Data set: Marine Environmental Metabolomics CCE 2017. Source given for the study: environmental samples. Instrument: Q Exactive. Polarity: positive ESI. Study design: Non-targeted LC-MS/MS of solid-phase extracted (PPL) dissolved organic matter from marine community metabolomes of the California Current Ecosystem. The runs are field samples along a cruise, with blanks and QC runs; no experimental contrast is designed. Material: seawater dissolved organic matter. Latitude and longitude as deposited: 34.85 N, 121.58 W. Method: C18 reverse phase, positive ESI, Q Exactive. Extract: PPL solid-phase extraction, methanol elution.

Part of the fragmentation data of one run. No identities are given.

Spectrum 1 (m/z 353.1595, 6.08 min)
353.1569 999
289.1432 959
335.1490 798
243.1381 681
317.1380 595
271.1328 575
307.1541 551
229.1229 492
317.1747 489
187.1117 475
261.1475 453
201.1273 447
247.1332 442
173.0960 432
159.1170 423
133.1014 398
275.1269 383
335.1861 363
109.0651 356
215.1075 348
177.0909 339
185.1325 325
151.0755 324
95.0857 321
145.1012 318
161.0965 317
163.0757 317
219.1376 313

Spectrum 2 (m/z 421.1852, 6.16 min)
421.1889 999
403.1763 446
339.1594 368
357.1701 360
311.1638 280
385.1628 269
269.1534 232
343.1557 220
119.0857 207
375.1807 197
171.1170 185
125.0599 174
173.0964 172
225.1281 168
159.0807 167
121.1012 162
367.1545 159
297.1475 159
197.1323 155
315.1581 153
385.2032 150
95.0855 149
157.1016 148
357.1329 147
237.1271 146
325.1438 146
109.1014 145
145.1013 139

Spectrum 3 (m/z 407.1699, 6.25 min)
389.1527 999
343.1548 790
389.2068 724
371.1866 689
297.1482 675
343.1918 646
315.1583 587
361.1653 584
353.1756 475
93.0701 465
283.1333 462
107.0856 460
255.1384 439
371.1469 430
133.1014 427
173.0959 427
325.1798 421
121.1013 421
325.1445 404
109.0650 401
187.1120 391
269.1539 381
161.0962 379
301.1431 366
119.0859 364
189.0913 363
95.0492 358
177.0911 353

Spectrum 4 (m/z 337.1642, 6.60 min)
337.1624 999
319.1542 803
273.1487 590
291.1593 454
301.1426 440
245.1537 398
81.0701 386
159.1166 345
231.1383 340
185.1324 326
259.1328 308
255.1371 290
161.0960 273
189.0905 272
119.0861 269
157.1013 267
187.1118 261
203.1060 253
145.1014 239
227.1424 232
109.0648 226
121.1012 226
185.0967 222
149.0965 222
151.0755 219
301.1795 217
95.0855 211
217.1225 209

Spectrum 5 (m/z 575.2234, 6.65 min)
539.2467 999
575.2224 722
443.1891 379
429.1741 92
521.2357 86
184.0735 66
331.1003 53
377.1945 43
259.0790 34
413.1786 29
203.0525 28
557.3582 26

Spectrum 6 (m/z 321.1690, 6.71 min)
321.1672 999
303.1581 170
257.1534 116
275.1637 99
285.1476 83
145.1012 76
261.1487 69
243.1376 69
159.1171 69
263.1255 62
201.1273 61
119.0857 60
215.1430 55
157.1012 54
171.1169 53
109.0650 52
133.1014 52
229.1582 51
123.0802 49
177.0900 49
175.1119 47
187.1125 47
105.0700 46
217.1228 45
203.1061 45
173.0962 44
107.0855 43
173.1327 43

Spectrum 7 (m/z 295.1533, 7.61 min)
91.0542 999
133.1012 835
295.1524 719
95.0492 615
105.0699 575
161.0962 446
143.0856 427
97.0649 356
83.0493 320
119.0856 312
117.0698 230
79.0545 211
107.0855 208
131.0855 193
277.1440 181
135.0805 180
128.0617 179
231.1382 172
117.0547 159
93.0700 157
151.1122 139
217.1229 136
81.0701 126
259.1336 125
189.1279 117
165.0910 110
277.1799 103
259.1687 99

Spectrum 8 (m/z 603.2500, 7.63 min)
567.2778 999
603.2543 686
483.2187 320
469.2032 100
184.0736 80
549.2662 79
405.2267 26
259.0791 23
86.0964 21

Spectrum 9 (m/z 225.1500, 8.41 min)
100.1120 999
225.1493 539
143.1178 185
83.0856 129

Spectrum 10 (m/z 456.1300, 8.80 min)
456.1318 999
420.1551 553
384.1785 380
155.0103 28
424.1804 23
366.1667 12

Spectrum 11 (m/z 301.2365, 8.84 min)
240.2322 999
117.0546 669
121.1012 41
171.1168 35
95.0856 35
109.1012 34
191.1796 32
283.1325 29
301.2386 29
283.1690 28
97.1012 28
145.1016 27
83.0856 26
255.1745 23
183.1740 21

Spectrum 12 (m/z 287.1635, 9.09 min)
287.1624 999
99.0440 639
79.0544 549
269.1535 442
147.0804 310
117.0699 306
111.0440 295
177.0908 269
133.0649 244
165.0914 237
93.0699 231
135.0804 175
91.0543 173
131.0855 165
159.0806 148
121.0649 142
119.0859 139
81.0701 132
83.0491 129
85.0285 115
95.0492 115
105.0701 113
109.0648 111
173.0961 109
149.0965 108
145.1014 96
107.0490 93
129.0697 92

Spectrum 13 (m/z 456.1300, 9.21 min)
456.1317 999
384.1783 784
420.1551 780
424.2833 73
269.1537 54
438.3004 50
406.2758 32
241.1580 19
105.0697 17
161.0963 16

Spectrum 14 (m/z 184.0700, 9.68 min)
184.0731 999
86.0965 459
125.0000 330
106.0370 123
105.0335 93
113.9636 82
114.9658 59
132.9757 42
131.9741 38
104.1072 12
98.9838 12
124.0762 11

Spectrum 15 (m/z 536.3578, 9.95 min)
104.1070 999
536.3585 741
132.1019 187
86.0965 39

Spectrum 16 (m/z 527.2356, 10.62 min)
435.1888 999
198.9744 764
527.2348 348
312.2613 105
124.9376 43
311.2577 25

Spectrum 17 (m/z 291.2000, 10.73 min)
203.1068 999
147.0443 664
235.1331 560
259.1693 540
179.0706 522
244.9509 117
249.1852 75
109.1011 51
81.0701 47
188.9257 44
95.0856 29
273.1835 22
121.1010 22
145.1015 21

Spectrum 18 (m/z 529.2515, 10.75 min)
198.9744 999
529.2513 457
437.2046 106
314.2767 105
216.9854 70
124.9375 40
313.2722 31

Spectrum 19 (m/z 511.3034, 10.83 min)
511.3031 999
232.1436 307
274.1536 163
426.2385 156
189.0889 48
259.1298 43
218.0916 33
217.0835 30
175.0730 21
470.3332 17
455.2420 13
369.1677 9
231.1354 7
220.1442 7

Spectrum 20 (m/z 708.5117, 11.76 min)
495.2662 999
439.2039 557
607.3922 533
551.3292 532
663.4537 391
383.1413 312
327.0777 129
497.2712 78
609.3969 69
496.2701 68
440.2082 56
553.3362 45
384.1442 40
441.2092 26
608.3955 25
439.2648 21

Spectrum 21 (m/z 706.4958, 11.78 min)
495.2659 999
607.3918 582
551.3290 531
439.2033 526
663.4549 358
383.1406 311
327.0766 114

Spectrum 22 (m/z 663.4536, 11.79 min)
495.2659 999
439.2036 832
383.1412 589
551.3289 523
327.0780 454
607.3913 350
663.4517 68

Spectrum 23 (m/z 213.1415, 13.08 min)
213.1419 999
145.0428 308
195.1313 197
129.0479 175
162.9928 133
197.1106 109
179.1001 62
131.0274 55
148.9773 36
147.0223 31
113.0165 13
195.0947 12
95.0159 12

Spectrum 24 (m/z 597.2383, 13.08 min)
437.2042 999
529.2516 957
198.9743 942
164.9304 45
216.9846 29
124.9375 29
511.2393 23
238.9673 20

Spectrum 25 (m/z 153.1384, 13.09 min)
153.1386 999
89.0020 115
98.0073 52
117.9595 35
101.0110 24
112.0179 24
135.9701 22
100.0143 15
140.9755 12
88.0043 11
118.9674 7

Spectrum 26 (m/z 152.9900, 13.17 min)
111.9684 999
129.9790 497
89.0020 459
98.0073 265
88.9524 216
117.9596 140
88.0043 90
112.0179 88
100.0144 84
135.9703 69
113.9637 63
140.9756 53
106.9630 48
101.0115 44
115.9639 32
97.0096 30
126.9722 28
131.9742 27
130.0166 24
118.9672 23
140.9518 21
